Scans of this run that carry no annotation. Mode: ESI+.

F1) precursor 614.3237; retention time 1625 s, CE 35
m/z 252.171 <19.3> / 399.256 <39.6> / 570.694 <16.1> / 572.580 <16.2> / 576.031 <18.4> / 577.816 <80.9> / 582.487 <21.5> / 585.477 <23.2> / 591.768 <55.6> / 596.156 <43.7> / 596.974 <100.0> / 597.695 <10.2> / 600.943 <31.6>

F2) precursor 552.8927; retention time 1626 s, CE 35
m/z 425.256 <19.1> / 483.003 <6.3> / 489.843 <2.6> / 491.127 <12.1> / 496.128 <9.5> / 507.000 <39.9> / 511.678 <2.6> / 516.883 <4.8> / 535.060 <100.0> / 538.155 <5.9>

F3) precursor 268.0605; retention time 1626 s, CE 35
m/z 165.193 <1.1> / 181.802 <1.4> / 195.946 <1.2> / 212.124 <100.0> / 223.084 <1.9> / 224.106 <3.7> / 225.183 <2.3> / 227.003 <13.4> / 239.995 <1.7> / 245.116 <1.1> / 247.020 <2.2> / 249.944 <11.1> / 252.239 <3.6>

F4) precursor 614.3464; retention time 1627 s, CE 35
m/z 428.360 <18.8> / 497.689 <38.1> / 530.904 <14.5> / 533.868 <33.9> / 552.787 <32.9> / 568.185 <13.5> / 570.218 <40.3> / 570.834 <37.6> / 583.773 <60.3> / 585.980 <22.0> / 594.873 <19.5> / 596.694 <100.0> / 597.471 <17.5> / 605.868 <62.3>

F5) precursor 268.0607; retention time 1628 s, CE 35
m/z 148.894 <1.5> / 154.161 <1.3> / 155.061 <1.4> / 166.144 <1.5> / 171.149 <2.0> / 184.097 <4.6> / 209.258 <1.3> / 210.951 <1.9> / 212.129 <100.0> / 224.124 <1.6> / 226.927 <18.2> / 244.895 <2.6> / 249.983 <24.6> / 259.252 <3.1>

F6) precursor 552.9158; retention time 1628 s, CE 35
m/z 218.174 <9.8> / 313.128 <12.3> / 423.071 <23.5> / 465.260 <13.1> / 478.063 <51.2> / 481.815 <7.7> / 506.794 <26.0> / 507.492 <17.4> / 511.742 <18.7> / 529.392 <26.6> / 532.047 <35.6> / 533.589 <100.0> / 535.043 <96.8> / 544.287 <19.8>

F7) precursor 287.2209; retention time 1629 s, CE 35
m/z 110.933 <9.9> / 160.894 <12.7> / 182.844 <9.9> / 223.065 <9.5> / 224.884 <31.1> / 245.959 <49.1> / 259.285 <12.6> / 268.323 <17.4> / 268.995 <100.0> / 269.944 <15.7> / 271.047 <25.0> / 272.029 <11.6> / 273.113 <11.2> / 276.246 <9.4>

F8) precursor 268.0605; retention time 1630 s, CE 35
m/z 83.021 <2.5> / 93.074 <2.4> / 106.069 <1.5> / 147.022 <1.6> / 209.834 <1.4> / 212.101 <100.0> / 222.989 <4.4> / 223.775 <2.5> / 225.074 <3.5> / 226.831 <13.5> / 240.124 <2.1> / 244.900 <9.4> / 250.034 <28.0> / 252.170 <4.7>

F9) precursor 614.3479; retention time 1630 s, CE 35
m/z 357.259 <16.8> / 385.994 <16.6> / 479.093 <15.5> / 498.768 <18.6> / 567.718 <27.1> / 573.924 <29.7> / 578.040 <9.3> / 586.029 <2.8> / 595.964 <100.0> / 597.085 <12.9> / 598.652 <13.9> / 601.354 <6.7>

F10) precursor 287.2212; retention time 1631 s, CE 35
m/z 125.033 <12.9> / 155.926 <13.5> / 160.959 <22.5> / 163.137 <13.2> / 183.076 <22.8> / 187.045 <10.4> / 223.063 <42.2> / 225.025 <39.1> / 241.075 <19.6> / 245.990 <100.0> / 249.257 <11.0> / 255.056 <14.8> / 263.961 <10.4> / 270.945 <66.7>

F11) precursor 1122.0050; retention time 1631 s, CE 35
m/z 624.312 <5.3> / 666.216 <4.0> / 666.984 <3.8> / 678.015 <5.7> / 766.332 <6.3> / 778.109 <11.5> / 779.138 <9.4> / 790.367 <7.2> / 878.154 <33.2> / 890.137 <37.5> / 891.208 <6.8> / 970.067 <4.4> / 990.146 <100.0> / 991.423 <8.6>

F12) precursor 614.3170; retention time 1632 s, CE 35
m/z 479.833 <26.0> / 564.604 <12.1> / 567.850 <29.3> / 568.744 <9.6> / 570.924 <19.9> / 572.976 <9.2> / 586.973 <37.1> / 595.846 <100.0> / 601.317 <30.1> / 614.322 <4.6>

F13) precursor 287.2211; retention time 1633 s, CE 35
m/z 104.987 <5.5> / 125.031 <25.4> / 215.182 <7.7> / 223.131 <5.4> / 225.069 <18.3> / 241.002 <5.9> / 246.014 <37.1> / 263.852 <9.3> / 266.112 <7.2> / 268.274 <9.4> / 268.986 <100.0> / 269.954 <20.0> / 270.923 <23.8> / 278.276 <5.8>

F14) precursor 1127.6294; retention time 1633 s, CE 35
m/z 894.980 <62.4> / 1082.239 <46.1> / 1112.385 <100.0>

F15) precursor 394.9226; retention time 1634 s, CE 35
m/z 234.226 <13.9> / 237.271 <45.3> / 247.172 <23.9> / 249.099 <26.4> / 255.149 <26.0> / 298.129 <18.4> / 333.830 <17.0> / 348.670 <73.8> / 353.790 <100.0> / 366.255 <25.4> / 368.774 <25.5> / 371.001 <29.2> / 377.016 <99.0> / 377.892 <13.9>

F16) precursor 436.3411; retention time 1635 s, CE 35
m/z 148.862 <3.7> / 170.064 <1.6> / 270.293 <1.8> / 279.099 <2.9> / 332.278 <1.7> / 391.060 <100.0> / 392.996 <1.0> / 395.024 <2.8> / 407.887 <1.0> / 412.363 <1.6> / 418.125 <6.0> / 425.442 <2.4> / 429.509 <1.6>

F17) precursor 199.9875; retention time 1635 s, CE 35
m/z 83.053 <1.3> / 111.066 <1.0> / 158.865 <100.0> / 182.121 <2.0>

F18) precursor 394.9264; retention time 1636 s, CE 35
m/z 169.054 <17.5> / 238.179 <7.9> / 278.057 <26.9> / 279.169 <23.1> / 285.222 <6.4> / 327.125 <7.0> / 339.132 <36.4> / 347.777 <11.2> / 348.810 <13.8> / 349.410 <35.2> / 353.836 <100.0> / 367.397 <33.8> / 377.146 <74.8> / 379.883 <21.7>

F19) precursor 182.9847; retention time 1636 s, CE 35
m/z 105.049 <1.5> / 141.966 <100.0> / 165.070 <2.4>

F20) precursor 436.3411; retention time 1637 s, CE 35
m/z 149.144 <3.8> / 227.246 <1.1> / 279.002 <2.2> / 387.693 <1.4> / 390.998 <100.0> / 392.751 <1.6> / 395.161 <1.9> / 408.055 <1.5> / 414.665 <1.5> / 417.954 <3.0>

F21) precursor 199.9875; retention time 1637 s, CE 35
m/z 83.973 <1.4> / 98.084 <1.3> / 111.075 <1.3> / 112.111 <1.1> / 158.855 <100.0> / 181.196 <1.6> / 182.101 <1.9>

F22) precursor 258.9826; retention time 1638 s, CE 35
m/z 168.880 <1.1> / 175.085 <1.3> / 184.981 <2.3> / 203.225 <2.5> / 218.011 <100.0> / 236.001 <1.0> / 240.176 <2.4> / 240.921 <5.0>

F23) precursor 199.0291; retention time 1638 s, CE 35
m/z 68.981 <23.6> / 78.962 <14.6> / 81.014 <28.2> / 82.955 <58.1> / 93.029 <21.8> / 94.995 <29.8> / 96.973 <50.2> / 100.120 <15.7> / 107.067 <29.0> / 111.100 <36.0> / 114.072 <21.9> / 121.092 <18.4> / 128.117 <20.5> / 157.983 <100.0>

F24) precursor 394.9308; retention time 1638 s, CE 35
m/z 152.180 <23.7> / 181.140 <47.8> / 266.032 <20.5> / 267.247 <38.5> / 274.201 <21.6> / 301.727 <20.7> / 345.336 <27.1> / 349.068 <22.8> / 351.017 <49.8> / 354.196 <18.5> / 376.309 <33.2> / 377.267 <100.0> / 385.236 <20.0> / 389.290 <25.3>

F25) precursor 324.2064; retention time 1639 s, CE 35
m/z 212.138 <3.1> / 268.173 <100.0>

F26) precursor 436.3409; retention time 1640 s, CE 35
m/z 148.845 <7.6> / 259.827 <1.3> / 279.018 <2.6> / 331.776 <1.1> / 373.392 <1.2> / 376.836 <1.2> / 390.911 <100.0> / 394.186 <1.6> / 394.840 <4.5> / 395.734 <3.0> / 412.785 <1.4> / 417.911 <2.5> / 419.029 <2.1>

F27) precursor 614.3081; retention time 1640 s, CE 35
m/z 243.068 <14.3> / 479.077 <41.6> / 483.465 <7.8> / 534.764 <11.7> / 568.589 <6.5> / 569.659 <19.0> / 572.840 <13.0> / 577.804 <19.6> / 589.415 <32.3> / 594.911 <97.5> / 595.784 <100.0> / 596.504 <53.5> / 599.353 <27.8>

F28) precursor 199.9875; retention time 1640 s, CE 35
m/z 69.988 <1.1> / 83.991 <1.1> / 98.082 <1.1> / 111.063 <1.5> / 158.846 <100.0> / 181.039 <1.1> / 181.908 <3.6>

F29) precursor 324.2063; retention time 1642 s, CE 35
m/z 212.133 <3.2> / 268.161 <100.0>

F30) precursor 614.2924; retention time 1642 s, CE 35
m/z 379.692 <16.3> / 463.823 <13.3> / 468.664 <14.1> / 496.765 <37.9> / 514.748 <45.9> / 550.060 <25.7> / 567.751 <12.1> / 568.704 <12.9> / 572.443 <32.3> / 584.164 <17.0> / 594.721 <56.3> / 595.781 <100.0> / 596.819 <48.3> / 599.149 <20.1>

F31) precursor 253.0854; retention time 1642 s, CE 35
m/z 124.890 <8.7> / 151.090 <100.0> / 174.916 <33.3> / 176.804 <28.5> / 195.139 <29.2> / 197.031 <51.6> / 207.082 <19.7> / 211.052 <29.2> / 211.998 <67.4> / 217.186 <14.3> / 225.071 <46.3> / 226.015 <9.4> / 235.054 <87.5> / 238.235 <9.3>

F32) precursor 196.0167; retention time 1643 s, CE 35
m/z 88.920 <2.3> / 110.029 <2.4> / 132.879 <2.5> / 134.084 <1.9> / 138.017 <100.0> / 139.049 <17.5> / 151.072 <4.8> / 151.909 <6.9> / 154.910 <50.8> / 161.141 <1.7> / 172.807 <3.7> / 177.079 <3.8> / 178.061 <21.0> / 179.056 <1.9>

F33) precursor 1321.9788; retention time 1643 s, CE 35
m/z 554.021 <11.6> / 765.902 <6.3> / 847.393 <5.4> / 857.878 <4.1> / 866.389 <11.6> / 878.141 <13.4> / 879.247 <7.5> / 978.084 <24.1> / 990.191 <35.4> / 1078.175 <17.3> / 1090.181 <94.4> / 1091.045 <6.2> / 1190.199 <100.0> / 1191.046 <6.5>

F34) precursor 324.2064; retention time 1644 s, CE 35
m/z 212.093 <3.3> / 268.169 <100.0>

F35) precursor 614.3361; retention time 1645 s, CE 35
m/z 223.117 <44.6> / 242.276 <58.9> / 507.377 <35.2> / 522.271 <39.2> / 563.869 <100.0> / 568.044 <72.3> / 570.933 <48.8> / 575.421 <77.8> / 578.014 <53.8> / 581.709 <32.4> / 587.159 <41.4> / 596.122 <46.2> / 597.896 <80.7> / 599.074 <48.9>

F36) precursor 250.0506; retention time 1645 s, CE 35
m/z 114.984 <3.8> / 116.971 <1.3> / 135.980 <2.8> / 173.116 <5.9> / 174.083 <3.9> / 175.117 <2.2> / 179.960 <2.1> / 193.067 <1.6> / 208.930 <100.0> / 210.864 <3.1> / 226.829 <27.8> / 231.013 <2.5> / 232.032 <7.4> / 234.012 <9.2>

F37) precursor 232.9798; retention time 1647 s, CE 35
m/z 176.953 <3.8> / 191.825 <100.0> / 194.921 <3.2> / 209.871 <18.0> / 217.912 <12.2>

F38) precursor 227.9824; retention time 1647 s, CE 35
m/z 109.105 <1.9> / 186.881 <100.0> / 209.990 <2.4>

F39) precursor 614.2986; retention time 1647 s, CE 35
m/z 371.725 <11.5> / 377.703 <36.2> / 499.703 <4.2> / 534.304 <17.4> / 535.262 <15.3> / 540.076 <13.5> / 557.175 <14.2> / 567.868 <16.2> / 568.801 <13.2> / 570.596 <12.5> / 572.837 <42.2> / 575.962 <8.6> / 596.009 <100.0> / 598.811 <7.3>

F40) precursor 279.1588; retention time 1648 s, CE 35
m/z 113.083 <2.4> / 149.046 <46.1> / 166.998 <32.9> / 201.158 <2.7> / 205.058 <100.0> / 209.072 <2.6> / 223.043 <2.5> / 233.041 <4.5> / 234.940 <6.5> / 237.892 <81.9> / 251.052 <3.2> / 260.903 <28.6> / 263.192 <2.9> / 270.131 <5.5>

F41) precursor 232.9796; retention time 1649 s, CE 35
m/z 176.925 <3.3> / 191.787 <100.0> / 194.908 <3.2> / 209.757 <17.5> / 215.140 <1.1> / 218.002 <13.0>

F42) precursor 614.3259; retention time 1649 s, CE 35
m/z 322.919 <26.8> / 375.888 <4.6> / 523.402 <7.3> / 549.896 <8.6> / 560.411 <5.3> / 567.937 <41.3> / 568.946 <11.8> / 572.799 <35.3> / 579.242 <9.6> / 587.723 <8.1> / 596.073 <100.0> / 596.905 <33.2> / 598.161 <8.8>

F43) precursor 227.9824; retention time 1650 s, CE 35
m/z 116.119 <1.0> / 186.907 <100.0> / 200.166 <1.6> / 210.115 <5.0> / 211.153 <1.4>

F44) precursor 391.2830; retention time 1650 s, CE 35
m/z 113.855 <7.9> / 148.931 <100.0> / 149.896 <47.1> / 166.878 <17.5> / 167.896 <5.3> / 279.939 <34.4> / 311.072 <5.3> / 346.963 <18.3> / 348.062 <8.4> / 350.904 <9.3> / 364.384 <6.9> / 373.977 <51.7> / 375.018 <9.6> / 382.792 <43.3>

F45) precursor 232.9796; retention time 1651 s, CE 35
m/z 176.919 <2.9> / 191.828 <100.0> / 194.962 <3.6> / 215.014 <2.3> / 217.917 <15.2>

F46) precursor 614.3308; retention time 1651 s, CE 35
m/z 221.081 <9.0> / 352.695 <13.7> / 463.100 <3.4> / 504.897 <8.4> / 515.984 <3.4> / 522.323 <10.9> / 561.798 <14.3> / 567.822 <31.8> / 570.900 <14.1> / 572.923 <24.0> / 578.038 <15.3> / 585.752 <14.4> / 595.861 <100.0> / 597.012 <48.3>

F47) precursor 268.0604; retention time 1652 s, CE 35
m/z 147.059 <1.6> / 169.169 <1.4> / 198.204 <3.3> / 212.186 <100.0> / 224.058 <3.1> / 226.832 <31.7> / 229.075 <1.3> / 239.992 <2.2> / 245.212 <2.2> / 249.992 <25.5> / 251.144 <3.3> / 252.200 <9.7> / 253.084 <2.9> / 256.920 <1.6>

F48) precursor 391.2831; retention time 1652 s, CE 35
m/z 148.992 <100.0> / 149.942 <12.4> / 167.006 <8.0> / 168.036 <8.0> / 304.731 <7.5> / 315.348 <6.2> / 346.064 <7.0> / 347.121 <15.0> / 349.133 <4.8> / 351.039 <5.1> / 363.688 <6.6> / 374.030 <16.0> / 374.960 <6.4> / 382.762 <4.6>

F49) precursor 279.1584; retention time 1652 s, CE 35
m/z 109.137 <2.6> / 148.931 <38.9> / 163.091 <3.5> / 167.015 <45.9> / 201.157 <6.3> / 204.951 <100.0> / 233.001 <4.3> / 235.201 <2.1> / 237.842 <87.3> / 243.116 <3.1> / 250.999 <1.8> / 255.825 <8.1> / 260.936 <22.2> / 263.823 <2.6>

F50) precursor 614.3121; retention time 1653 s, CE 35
m/z 251.001 <18.7> / 526.858 <35.8> / 533.319 <33.0> / 552.722 <35.8> / 556.737 <25.6> / 558.710 <17.0> / 568.686 <21.8> / 572.499 <40.6> / 577.705 <94.1> / 587.198 <48.6> / 593.857 <40.7> / 595.980 <100.0> / 600.006 <91.9> / 604.671 <31.4>

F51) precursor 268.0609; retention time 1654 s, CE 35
m/z 110.140 <1.5> / 139.117 <1.2> / 184.155 <1.0> / 196.002 <1.4> / 212.173 <100.0> / 226.828 <24.4> / 239.972 <1.4> / 245.065 <1.7> / 249.986 <24.5> / 252.156 <5.8>

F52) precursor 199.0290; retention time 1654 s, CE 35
m/z 69.012 <25.4> / 81.023 <19.3> / 82.923 <46.4> / 93.094 <22.8> / 94.963 <18.6> / 96.998 <39.7> / 100.038 <13.4> / 107.043 <24.0> / 111.079 <29.3> / 113.972 <10.8> / 121.011 <31.4> / 128.102 <11.9> / 158.005 <100.0> / 180.195 <9.4>

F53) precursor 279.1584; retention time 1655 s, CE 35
m/z 148.978 <47.5> / 167.024 <50.6> / 173.165 <6.6> / 193.124 <3.5> / 201.117 <2.9> / 205.012 <100.0> / 223.093 <5.5> / 237.189 <8.1> / 237.874 <72.9> / 243.283 <5.2> / 255.922 <4.0> / 261.059 <25.2> / 262.980 <3.0> / 267.042 <3.0>

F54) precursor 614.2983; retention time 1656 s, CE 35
m/z 175.017 <9.2> / 270.122 <26.3> / 276.121 <24.8> / 520.820 <11.5> / 523.600 <11.5> / 528.940 <53.5> / 530.907 <14.8> / 564.322 <30.4> / 567.956 <50.3> / 570.579 <20.9> / 572.424 <27.0> / 595.905 <100.0> / 596.747 <12.2> / 598.983 <33.0>

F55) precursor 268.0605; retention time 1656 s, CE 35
m/z 107.071 <2.0> / 109.069 <2.8> / 111.105 <1.3> / 148.158 <3.6> / 185.178 <2.9> / 212.075 <100.0> / 226.274 <3.8> / 226.966 <21.6> / 236.166 <1.3> / 245.053 <4.7> / 249.950 <22.3> / 251.021 <1.9> / 252.247 <4.4> / 253.000 <1.7>

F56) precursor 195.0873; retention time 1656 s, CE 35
m/z 89.051 <7.2> / 107.040 <1.8> / 110.101 <1.8> / 133.021 <9.7> / 138.007 <100.0> / 151.014 <4.2> / 151.947 <2.0> / 153.885 <2.1> / 163.051 <3.6> / 176.938 <15.6> / 178.928 <1.2> / 180.224 <1.1>

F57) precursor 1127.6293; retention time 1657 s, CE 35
m/z 1066.559 <100.0>

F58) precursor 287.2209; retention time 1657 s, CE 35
m/z 124.966 <12.6> / 198.986 <18.2> / 219.253 <16.0> / 222.780 <10.9> / 224.980 <71.5> / 244.079 <11.4> / 245.161 <17.3> / 246.002 <100.0> / 250.103 <11.5> / 263.846 <9.4> / 269.333 <37.7> / 270.219 <15.7> / 271.057 <85.0> / 277.862 <11.8>

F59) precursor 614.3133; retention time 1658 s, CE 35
m/z 366.108 <17.7> / 474.539 <58.4> / 508.456 <69.5> / 521.142 <11.8> / 568.070 <100.0> / 569.698 <9.9> / 572.569 <43.3> / 587.120 <29.0> / 592.917 <80.8> / 595.695 <79.0> / 596.635 <46.5> / 597.344 <50.9> / 601.951 <17.0> / 611.138 <12.5>

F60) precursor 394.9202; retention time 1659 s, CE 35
m/z 148.839 <11.1> / 163.107 <10.5> / 194.967 <7.6> / 280.875 <10.5> / 321.256 <9.5> / 336.128 <16.5> / 349.228 <56.1> / 350.118 <36.0> / 353.917 <100.0> / 366.727 <11.5> / 371.822 <34.5> / 377.183 <89.5> / 379.301 <50.6> / 387.838 <13.4>

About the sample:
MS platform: LTQ-FT (Thermo Fisher Scientific)
Sample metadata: a blank or control run
Title: LC-MS analysis of parsley
